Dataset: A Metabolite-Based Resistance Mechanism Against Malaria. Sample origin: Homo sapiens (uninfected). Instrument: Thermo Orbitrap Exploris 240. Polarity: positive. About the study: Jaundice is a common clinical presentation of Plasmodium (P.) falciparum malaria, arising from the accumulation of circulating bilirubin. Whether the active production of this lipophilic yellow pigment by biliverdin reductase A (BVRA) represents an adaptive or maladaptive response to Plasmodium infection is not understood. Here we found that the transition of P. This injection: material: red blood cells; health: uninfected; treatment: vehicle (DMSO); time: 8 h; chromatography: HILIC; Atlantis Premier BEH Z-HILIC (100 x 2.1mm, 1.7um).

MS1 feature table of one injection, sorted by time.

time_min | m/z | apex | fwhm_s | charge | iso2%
8.36 | 552.0593 | 7.2e4 | 6 | - | -
8.36 | 721.0538 | 7.1e4 | 6 | - | -
8.36 | 554.0563 | 6.7e4 | 6 | 1 | 28
8.37 | 338.0497 | 1.8e5 | 6 | - | -
8.37 | 177.0432 | 1.6e5 | 6 | - | -
8.37 | 287.0436 | 1.5e5 | 7 | - | -
8.37 | 342.0437 | 6.0e4 | 6 | - | -
8.39 | 64.0156 | 3.9e5 | 3 | - | -
8.40 | 82.9446 | 2.7e5 | 3 | - | -
8.40 | 718.0208 | 1.8e5 | 4 | - | -
8.40 | 716.0239 | 1.5e5 | 4 | - | -
8.40 | 720.0180 | 1.3e5 | 4 | - | -
8.40 | 290.0020 | 8.1e4 | 3 | - | -
8.40 | 722.0150 | 7.8e4 | 4 | - | -
8.40 | 93.0188 | 5.6e4 | 3 | - | -
8.42 | 90.9762 | 3.1e5 | 3 | - | -
8.43 | 140.9032 | 2.5e5 | 3 | - | -
8.43 | 102.1275 | 1.8e5 | 42 | - | -
8.43 | 96.9215 | 9.2e4 | 8 | - | -
8.45 | 138.9062 | 5.5e5 | 4 | - | -
8.45 | 256.8203 | 4.4e5 | 4 | - | -
8.45 | 434.6899 | 3.0e5 | 4 | - | -
8.45 | 200.8588 | 2.9e5 | 4 | - | -
8.45 | 254.8233 | 2.9e5 | 5 | - | -
8.45 | 372.7373 | 2.9e5 | 3 | - | -
8.45 | 374.7344 | 2.7e5 | 4 | - | -
8.45 | 442.7218 | 2.7e5 | 3 | - | -
8.45 | 258.8173 | 2.2e5 | 4 | - | -
8.45 | 318.7728 | 2.1e5 | 4 | - | -
8.45 | 370.7403 | 1.6e5 | 3 | - | -
8.45 | 121.9742 | 1.4e5 | 6 | - | -
8.45 | 376.7314 | 9.6e4 | 3 | - | -
8.45 | 142.9003 | 6.7e4 | 4 | - | -
8.46 | 322.8105 | 5.4e5 | 4 | - | -
8.46 | 390.7978 | 4.8e5 | 5 | - | -
8.46 | 394.7920 | 3.9e5 | 4 | - | -
8.46 | 326.8046 | 3.5e5 | 4 | - | -
8.46 | 382.7661 | 3.3e5 | 4 | - | -
8.46 | 450.7534 | 3.3e5 | 4 | - | -
8.46 | 264.8520 | 3.0e5 | 4 | - | -
8.46 | 336.8334 | 2.9e5 | 5 | - | -
8.46 | 266.8491 | 2.8e5 | 4 | - | -
8.46 | 452.7504 | 2.5e5 | 3 | - | -
8.46 | 210.8876 | 2.4e5 | 5 | - | -
8.46 | 462.7793 | 2.2e5 | 4 | - | -
8.46 | 384.7632 | 2.1e5 | 4 | - | -
8.46 | 510.7087 | 1.7e5 | 3 | - | -
8.46 | 516.7436 | 1.7e5 | 3 | - | -
8.46 | 588.7251 | 1.3e5 | 4 | - | -
8.46 | 438.7275 | 1.3e5 | 4 | - | -
8.46 | 443.3334 | 8.9e4 | 12 | - | -
8.46 | 268.8462 | 5.5e4 | 5 | - | -
8.46 | 457.3492 | 5.4e4 | 13 | - | -
8.48 | 538.7980 | 5.4e5 | 5 | - | -
8.48 | 536.8011 | 5.4e5 | 5 | - | -
8.48 | 460.7822 | 4.8e5 | 4 | - | -
8.48 | 604.7884 | 4.2e5 | 6 | - | -
8.48 | 528.7694 | 3.7e5 | 4 | - | -
8.48 | 458.7850 | 3.6e5 | 4 | - | -
8.48 | 606.7852 | 3.4e5 | 5 | - | -
8.48 | 526.7724 | 3.2e5 | 4 | - | -
8.48 | 404.8207 | 2.9e5 | 4 | - | -
8.48 | 672.7756 | 2.7e5 | 6 | - | -
8.48 | 596.7567 | 2.7e5 | 4 | - | -
8.48 | 150.9320 | 2.4e5 | 7 | - | -
8.48 | 594.7597 | 2.3e5 | 4 | - | -
8.48 | 346.8621 | 2.3e5 | 5 | - | -
8.48 | 472.8079 | 2.2e5 | 5 | - | -
8.48 | 540.7949 | 2.1e5 | 5 | - | -
8.48 | 482.8367 | 1.9e5 | 4 | - | -
8.48 | 305.1565 | 1.7e5 | 15 | - | -
8.48 | 664.7439 | 1.6e5 | 5 | - | -
8.48 | 732.7310 | 1.5e5 | 6 | - | -
8.48 | 662.7466 | 1.5e5 | 4 | - | -
8.48 | 598.7534 | 1.4e5 | 4 | - | -
8.48 | 278.8749 | 1.3e5 | 6 | - | -
8.48 | 800.7184 | 1.2e5 | 4 | - | -
8.48 | 730.7343 | 1.1e5 | 4 | - | -
8.48 | 666.7416 | 1.1e5 | 4 | - | -
8.48 | 232.8963 | 9.9e4 | 24 | - | -
8.48 | 82.0261 | 8.0e4 | 10 | - | -
8.48 | 720.7054 | 7.8e4 | 4 | - | -
8.48 | 385.2917 | 6.8e4 | 13 | - | -
8.48 | 309.0623 | 6.5e4 | 10 | - | -
8.48 | 393.2090 | 5.8e4 | 12 | - | -
8.49 | 226.9433 | 4.6e5 | 7 | - | -
8.49 | 750.7916 | 3.9e5 | 6 | 1 | 59
8.49 | 226.9570 | 2.9e5 | 9 | - | -
8.49 | 105.0421 | 2.9e5 | 11 | 1 | -
8.49 | 674.7727 | 2.7e5 | 5 | - | -
8.49 | 132.0029 | 2.3e5 | 7 | - | -
8.49 | 226.9412 | 2.2e5 | 6 | - | -
8.49 | 740.7632 | 2.2e5 | 5 | - | -
8.49 | 414.8496 | 2.0e5 | 5 | - | -
8.49 | 742.7602 | 1.9e5 | 5 | - | -
8.49 | 808.7498 | 1.3e5 | 5 | - | -
8.49 | 618.8114 | 8.7e4 | 6 | - | -
8.49 | 676.7696 | 8.4e4 | 4 | - | -
8.49 | 550.8240 | 8.2e4 | 6 | - | -
8.49 | 878.7343 | 7.9e4 | 5 | - | -
8.49 | 876.7374 | 6.4e4 | 4 | - | -
8.49 | 473.3440 | 6.4e4 | 11 | - | -
8.49 | 267.9777 | 6.1e4 | 6 | - | -
8.51 | 682.8043 | 5.1e5 | 6 | 1 | 65
8.51 | 818.7788 | 2.3e5 | 5 | - | -
8.51 | 820.7762 | 1.5e5 | 6 | - | -
8.51 | 810.7469 | 1.3e5 | 5 | - | -
8.51 | 270.9774 | 1.1e5 | 6 | - | -
8.51 | 65.0126 | 1.0e5 | 7 | - | -
8.51 | 135.0026 | 1.0e5 | 7 | - | -
8.51 | 399.3073 | 7.0e4 | 12 | - | -
8.52 | 760.8203 | 5.5e5 | 6 | 1 | 27
8.52 | 828.8077 | 3.6e5 | 7 | 1 | 30
8.52 | 838.8363 | 2.9e5 | 6 | 1 | -
8.52 | 896.7949 | 1.9e5 | 6 | 1 | -
8.52 | 331.2086 | 1.2e5 | 19 | - | -
8.52 | 886.7664 | 9.8e4 | 6 | - | -
8.52 | 62.9879 | 8.6e4 | 6 | - | -
8.52 | 765.8346 | 6.6e4 | 6 | - | -
8.52 | 663.8541 | 6.5e4 | 3 | - | -
8.52 | 326.8761 | 6.0e4 | 7 | - | -
8.54 | 799.8285 | 1.1e5 | 5 | - | -
8.54 | 378.8997 | 9.5e4 | 18 | - | -
8.54 | 146.0809 | 9.0e4 | 62 | - | -
8.54 | 429.3178 | 8.4e4 | 12 | - | -
8.54 | 389.2503 | 7.2e4 | 15 | - | -
8.54 | 867.8155 | 6.6e4 | 6 | 1 | -
8.54 | 862.8005 | 6.5e4 | 6 | - | -
8.54 | 804.8431 | 5.7e4 | 4 | - | -
8.56 | 349.1827 | 7.8e4 | 12 | - | -
8.56 | 349.8914 | 6.9e4 | 18 | - | -
8.56 | 262.1337 | 6.6e4 | 11 | - | -
8.56 | 833.8218 | 6.1e4 | 6 | - | -
8.59 | 242.9250 | 2.4e5 | 21 | - | -
8.59 | 144.0653 | 8.2e4 | 109 | - | -
8.59 | 310.9124 | 6.6e4 | 21 | - | -
8.59 | 514.8742 | 5.4e4 | 14 | - | -
8.60 | 261.1304 | 4.6e5 | 16 | - | -
8.60 | 273.1669 | 1.2e5 | 18 | - | -
8.60 | 446.8869 | 7.3e4 | 15 | - | -
8.60 | 425.2867 | 5.5e4 | 10 | - | -
8.62 | 250.0408 | 4.7e5 | 7 | 1 | 35
8.62 | 217.1043 | 4.6e5 | 18 | 1 | -
8.62 | 173.0781 | 3.2e5 | 12 | 1 | -
8.62 | 195.1225 | 1.2e5 | 7 | - | -
8.62 | 215.1250 | 9.0e4 | 16 | - | -
8.62 | 299.1824 | 8.8e4 | 13 | - | -
8.62 | 341.2656 | 6.7e4 | 11 | - | -
8.62 | 139.0476 | 6.1e4 | 10 | - | -
8.62 | 355.2812 | 5.8e4 | 14 | - | -
8.63 | 144.1017 | 3.7e5 | 7 | 1 | -
8.65 | 306.8942 | 6.1e4 | 20 | - | -
8.70 | 231.1700 | 6.7e4 | 9 | - | -
8.71 | 305.1477 | 3.1e5 | 11 | 1 | 36
8.71 | 102.1275 | 2.2e5 | 18 | - | -
8.71 | 117.1384 | 1.2e5 | 62 | - | -
8.71 | 103.1228 | 7.0e4 | 20 | - | -
8.73 | 100.1119 | 1.7e5 | 69 | - | -
8.73 | 97.0758 | 8.1e4 | 26 | - | -
8.74 | 69.0446 | 7.1e4 | 28 | - | -
8.74 | 368.2192 | 6.5e4 | 18 | - | -
8.74 | 261.1441 | 5.9e4 | 8 | - | -
8.76 | 184.0900 | 7.0e4 | 12 | - | -
8.77 | 194.1172 | 4.4e5 | 22 | - | -
8.77 | 139.1227 | 3.4e5 | 55 | - | -
8.80 | 115.1227 | 5.0e5 | 21 | - | -
8.80 | 118.0860 | 4.1e5 | 16 | - | -
8.80 | 245.1063 | 3.9e5 | 11 | 1 | 5
8.80 | 130.1588 | 3.4e5 | 18 | - | -
8.80 | 274.0853 | 1.4e5 | 12 | 1 | -
8.82 | 72.0807 | 3.0e5 | 16 | - | -
8.82 | 184.1805 | 2.7e5 | 35 | - | -
8.82 | 143.1540 | 1.4e5 | 64 | - | -
8.82 | 162.9067 | 5.9e4 | 18 | - | -
8.84 | 230.0954 | 5.5e5 | 8 | 1 | 5
8.84 | 182.1648 | 1.9e5 | 18 | - | -
8.85 | 113.1071 | 4.4e5 | 11 | - | -
8.85 | 176.0291 | 9.4e4 | 11 | - | -
8.85 | 74.0944 | 7.1e4 | 6 | - | -
8.87 | 267.0882 | 5.6e4 | 10 | - | -
8.88 | 176.0403 | 4.1e5 | 4 | - | -
8.88 | 145.1697 | 7.6e4 | 61 | - | -
8.90 | 118.0860 | 4.3e5 | 9 | - | -
8.90 | 86.0598 | 7.2e4 | 14 | - | -
8.90 | 192.1228 | 6.2e4 | 39 | - | -
8.90 | 482.4044 | 5.7e4 | 63 | - | -
8.90 | 394.3521 | 5.6e4 | 59 | - | -
8.91 | 233.0782 | 7.1e4 | 44 | - | -
8.93 | 509.2467 | 1.9e5 | 14 | - | -
8.93 | 460.1606 | 9.4e4 | 11 | - | -
8.93 | 312.0150 | 7.3e4 | 10 | - | -
8.94 | 422.1053 | 7.4e4 | 7 | - | -
8.94 | 227.1387 | 5.7e4 | 8 | - | -
8.96 | 130.1589 | 3.2e5 | 4 | - | -
8.96 | 192.0142 | 2.4e5 | 13 | - | -
8.96 | 256.1752 | 1.2e5 | 61 | - | -
8.96 | 406.1313 | 1.1e5 | 8 | - | -
8.96 | 345.0654 | 6.1e4 | 12 | - | -
8.97 | 329.0914 | 1.2e5 | 12 | - | -
8.97 | 890.6457 | 6.7e4 | 6 | - | -
8.99 | 384.1494 | 7.0e4 | 11 | - | -
8.99 | 425.0452 | 5.6e4 | 11 | - | -
9.00 | 136.0478 | 5.5e5 | 12 | - | -
9.00 | 152.0218 | 1.8e5 | 13 | - | -
9.00 | 569.2479 | 1.7e5 | 10 | 1 | -
9.00 | 244.0277 | 9.6e4 | 13 | - | -
9.00 | 132.0833 | 7.8e4 | 8 | - | -
9.00 | 128.0704 | 7.7e4 | 68 | - | -
9.00 | 378.1774 | 7.4e4 | 15 | - | -
9.00 | 363.0708 | 6.5e4 | 11 | - | -
9.02 | 438.1788 | 4.2e5 | 11 | 1 | -
9.02 | 432.1708 | 2.5e5 | 9 | 1 | -
9.02 | 678.3351 | 2.1e5 | 7 | 1 | -
9.02 | 525.2841 | 1.9e5 | 6 | - | -
9.02 | 264.1428 | 1.5e5 | 10 | - | -
9.02 | 323.0835 | 1.3e5 | 11 | - | -
9.02 | 700.3171 | 1.0e5 | 8 | 1 | -
9.02 | 612.8004 | 9.8e4 | 5 | - | -
9.02 | 454.1529 | 9.2e4 | 11 | - | -
9.02 | 516.1219 | 8.0e4 | 9 | - | -
9.02 | 301.1014 | 7.9e4 | 7 | - | -
9.02 | 809.4040 | 6.4e4 | 6 | - | -
9.04 | 307.1096 | 4.0e5 | 11 | 1 | -
9.04 | 277.1043 | 1.1e5 | 28 | - | -
9.04 | 249.1553 | 9.7e4 | 12 | - | -
9.04 | 563.2401 | 5.4e4 | 7 | - | -
9.05 | 184.9852 | 4.7e5 | 41 | - | -
9.05 | 190.1296 | 7.4e4 | 14 | - | -
9.05 | 385.0529 | 6.7e4 | 11 | - | -
9.05 | 388.2535 | 5.5e4 | 62 | - | -
9.05 | 214.2526 | 5.4e4 | 61 | - | -
9.07 | 94.0618 | 2.1e5 | 8 | - | -
9.07 | 841.3327 | 6.1e4 | 3 | - | -
9.07 | 204.1227 | 6.0e4 | 42 | - | -
9.08 | 162.1122 | 1.8e5 | 54 | 1 | -
9.08 | 251.1850 | 6.5e4 | 60 | - | -
9.10 | 132.1013 | 3.4e5 | 11 | - | -
9.11 | 287.0803 | 6.5e4 | 59 | - | -
9.13 | 194.1172 | 4.1e5 | 36 | - | -
9.13 | 344.2274 | 8.0e4 | 60 | - | -
9.15 | 115.1227 | 4.7e5 | 15 | - | -
9.15 | 102.1275 | 2.4e5 | 24 | - | -
9.18 | 72.0807 | 2.9e5 | 19 | 1 | -
9.18 | 89.1071 | 6.4e4 | 25 | - | -
9.19 | 148.0037 | 6.8e4 | 7 | - | -
9.19 | 122.0810 | 5.8e4 | 11 | - | -
9.21 | 185.9595 | 1.3e5 | 9 | - | -
9.21 | 185.1645 | 6.0e4 | 60 | - | -
9.22 | 169.9856 | 2.6e5 | 9 | - | -
9.22 | 184.1805 | 2.6e5 | 9 | - | -
9.22 | 124.0787 | 2.4e5 | 10 | - | -
9.22 | 102.0547 | 8.1e4 | 10 | - | -
9.22 | 180.0031 | 7.4e4 | 11 | - | -
9.24 | 263.0823 | 3.9e5 | 6 | 1 | -
9.24 | 129.0657 | 3.2e5 | 9 | 1 | -
9.24 | 247.1084 | 1.9e5 | 6 | 1 | -
9.24 | 164.0292 | 1.2e5 | 10 | - | -
9.25 | 118.0860 | 4.3e5 | 41 | - | -
9.28 | 182.1649 | 2.1e5 | 4 | - | -
9.32 | 64.0156 | 3.1e5 | 18 | - | -
9.32 | 162.9067 | 5.9e4 | 17 | - | -
9.35 | 226.9512 | 7.8e4 | 19 | - | -
9.36 | 113.1071 | 4.7e5 | 30 | - | -
9.36 | 130.1588 | 3.4e5 | 34 | - | -
9.36 | 184.1805 | 2.7e5 | 7 | - | -
9.38 | 182.1648 | 2.1e5 | 5 | - | -
9.38 | 157.1333 | 9.9e4 | 63 | - | -
9.38 | 393.3384 | 7.5e4 | 6 | - | -
9.39 | 64.0156 | 3.5e5 | 20 | - | -
9.39 | 102.1275 | 2.6e5 | 18 | - | -
9.39 | 375.3211 | 1.2e5 | 31 | - | -
9.39 | 494.8108 | 1.2e5 | 5 | - | -
9.39 | 470.8108 | 5.5e4 | 5 | - | -
9.41 | 171.1489 | 2.0e5 | 4 | - | -
9.41 | 74.0976 | 1.6e5 | 18 | - | -
9.41 | 114.0911 | 1.4e5 | 52 | - | -
9.41 | 240.1802 | 1.4e5 | 54 | - | -
9.41 | 159.1489 | 5.8e4 | 61 | - | -
9.42 | 242.9250 | 5.5e4 | 18 | - | -
9.45 | 74.0983 | 6.2e4 | 5 | - | -
9.47 | 74.0978 | 1.5e5 | 5 | - | -
9.48 | 115.1228 | 4.9e5 | 27 | - | -
9.48 | 72.0807 | 2.7e5 | 4 | - | -
9.48 | 182.1648 | 2.1e5 | 6 | - | -
9.48 | 75.0933 | 6.7e4 | 61 | - | -
9.48 | 708.5101 | 6.1e4 | 18 | - | -
9.50 | 364.3416 | 5.4e4 | 53 | - | -
9.52 | 114.0911 | 1.4e5 | 10 | - | -
9.52 | 284.2063 | 1.3e5 | 57 | - | -
9.52 | 156.1493 | 1.0e5 | 63 | - | -
9.53 | 167.1540 | 1.9e5 | 341 | - | -
9.53 | 210.1961 | 9.7e4 | 65 | - | -
9.55 | 72.0807 | 2.9e5 | 13 | - | -
9.55 | 88.0755 | 2.6e5 | 12 | - | -
9.56 | 186.9807 | 2.4e5 | 268 | - | -
9.58 | 146.1650 | 4.7e5 | 7 | - | -
9.58 | 852.1378 | 6.0e4 | 4 | - | -
9.59 | 283.0694 | 4.6e5 | 7 | - | -
9.59 | 360.0043 | 6.6e4 | 5 | - | -
9.59 | 118.1224 | 6.4e4 | 62 | - | -
9.61 | 172.0668 | 4.4e5 | 9 | - | -
9.61 | 521.1678 | 4.2e5 | 5 | - | -
9.61 | 299.0433 | 2.2e5 | 10 | - | -
9.61 | 537.1418 | 1.9e5 | 6 | - | -
9.61 | 555.1052 | 1.5e5 | 7 | - | -
9.61 | 629.2256 | 1.5e5 | 5 | - | -
9.61 | 199.1802 | 1.4e5 | 70 | - | -
9.61 | 370.1751 | 1.2e5 | 6 | - | -
9.61 | 279.0655 | 9.1e4 | 4 | - | -
9.61 | 126.0547 | 9.0e4 | 11 | - | -
9.61 | 170.1173 | 6.8e4 | 34 | - | -
9.61 | 432.1698 | 5.5e4 | 3 | - | -
9.62 | 114.0660 | 5.7e5 | 16 | - | -
9.62 | 759.2661 | 4.4e5 | 6 | 1 | -
9.62 | 285.1387 | 2.7e5 | 16 | - | -
9.62 | 793.2035 | 1.5e5 | 4 | - | -
9.62 | 775.2396 | 1.3e5 | 13 | - | -
9.62 | 317.0072 | 1.0e5 | 6 | - | -
9.62 | 468.3885 | 7.4e4 | 11 | - | -
9.64 | 748.2745 | 3.3e5 | 7 | 2 | -
9.64 | 536.1213 | 3.1e5 | 12 | - | -
9.64 | 537.1152 | 2.9e5 | 12 | - | -
9.64 | 616.1754 | 1.1e5 | 65 | - | -
9.64 | 756.7636 | 1.0e5 | 5 | 2 | -
9.64 | 120.0653 | 8.0e4 | 4 | - | -
9.65 | 618.7362 | 3.7e5 | 12 | 2 | -
9.65 | 410.1652 | 3.3e5 | 8 | - | -
9.65 | 865.8201 | 2.1e5 | 8 | - | -
9.65 | 856.3324 | 1.7e5 | 11 | - | -
9.65 | 746.7714 | 1.6e5 | 12 | - | -
9.65 | 136.0615 | 1.3e5 | 430 | - | -
9.65 | 262.0867 | 9.0e4 | 6 | - | -
9.67 | 243.1050 | 1.5e5 | 10 | - | -
9.67 | 872.8075 | 1.1e5 | 7 | 2 | -
9.67 | 333.0435 | 1.1e5 | 14 | - | -
9.67 | 285.1618 | 9.4e4 | 6 | - | -
9.68 | 864.3198 | 5.4e5 | 9 | 1 | 27
9.68 | 132.1017 | 4.1e5 | 152 | - | -
9.68 | 286.1592 | 3.6e5 | 14 | - | -
9.68 | 88.0755 | 2.5e5 | 8 | - | -
9.68 | 302.1140 | 2.3e5 | 14 | - | -
9.68 | 538.1179 | 2.2e5 | 10 | - | -
9.68 | 237.0902 | 1.8e5 | 6 | - | -
9.68 | 191.1024 | 1.7e5 | 7 | - | -
9.68 | 429.2003 | 1.7e5 | 7 | - | -
9.68 | 283.1124 | 1.4e5 | 9 | - | -
9.68 | 74.0598 | 1.4e5 | 7 | - | -
9.68 | 540.1179 | 1.1e5 | 9 | - | -
9.68 | 81.9766 | 7.8e4 | 7 | - | -
9.68 | 104.0704 | 7.3e4 | 9 | - | -
9.70 | 312.1948 | 4.5e5 | 16 | - | -
9.70 | 265.1018 | 4.0e5 | 12 | - | -
9.70 | 760.3599 | 3.6e5 | 11 | 1 | -
9.70 | 99.0909 | 2.8e5 | 10 | - | -
9.70 | 481.1954 | 2.2e5 | 9 | - | -
9.70 | 242.0982 | 2.1e5 | 8 | - | -
9.70 | 856.8342 | 1.9e5 | 8 | - | -
9.70 | 119.3016 | 1.7e5 | 7 | - | -
9.70 | 152.0365 | 1.6e5 | 7 | - | -
9.70 | 263.0918 | 1.5e5 | 14 | - | -
9.70 | 99.0898 | 1.5e5 | 11 | - | -
9.70 | 300.2012 | 1.3e5 | 426 | - | -
9.70 | 494.8110 | 1.3e5 | 30 | - | -
9.70 | 284.1406 | 1.3e5 | 12 | - | -
9.70 | 502.2035 | 1.1e5 | 6 | - | -
9.70 | 523.0972 | 8.6e4 | 7 | - | -
9.72 | 845.3417 | 4.9e5 | 7 | 2 | -
9.72 | 503.2002 | 4.0e5 | 11 | - | -
9.72 | 79.4785 | 3.4e5 | 7 | - | -
9.72 | 298.1619 | 1.7e5 | 17 | - | -
9.72 | 543.1128 | 1.5e5 | 9 | - | -
9.72 | 221.0950 | 1.4e5 | 12 | - | -
9.72 | 753.7587 | 1.3e5 | 10 | 1 | -
9.72 | 615.2259 | 1.3e5 | 9 | - | -
9.72 | 790.1954 | 1.1e5 | 11 | - | -
9.72 | 70.0647 | 8.9e4 | 11 | - | -
9.73 | 768.2130 | 4.8e5 | 7 | 1 | -
9.73 | 539.1172 | 3.9e5 | 11 | - | -
9.73 | 541.1138 | 2.2e5 | 10 | - | -
9.73 | 292.0170 | 1.9e5 | 11 | - | -
9.73 | 131.1177 | 1.9e5 | 199 | - | -
9.73 | 297.0206 | 1.8e5 | 12 | - | -
9.73 | 522.2617 | 1.6e5 | 13 | - | -
9.73 | 336.0519 | 1.6e5 | 12 | - | -
9.73 | 872.3065 | 1.3e5 | 8 | - | -
9.73 | 189.1231 | 1.2e5 | 6 | - | -
9.73 | 60.0275 | 9.9e4 | 10 | - | -
9.73 | 873.8079 | 8.1e4 | 7 | - | -
9.75 | 258.1095 | 4.7e5 | 9 | - | -
9.75 | 864.8213 | 3.0e5 | 10 | - | -
9.75 | 502.1848 | 2.2e5 | 12 | - | -
9.75 | 759.3388 | 1.4e5 | 11 | - | -
9.76 | 477.2222 | 3.7e5 | 11 | - | -
9.76 | 81.9209 | 3.4e5 | 11 | - | -
9.76 | 295.0250 | 3.3e5 | 12 | - | -
9.76 | 521.2412 | 3.2e5 | 13 | - | -
9.76 | 501.1915 | 3.0e5 | 7 | - | -
9.76 | 239.1249 | 1.5e5 | 5 | - | -
9.76 | 264.1058 | 1.3e5 | 13 | - | -
9.76 | 552.0971 | 1.3e5 | 14 | - | -
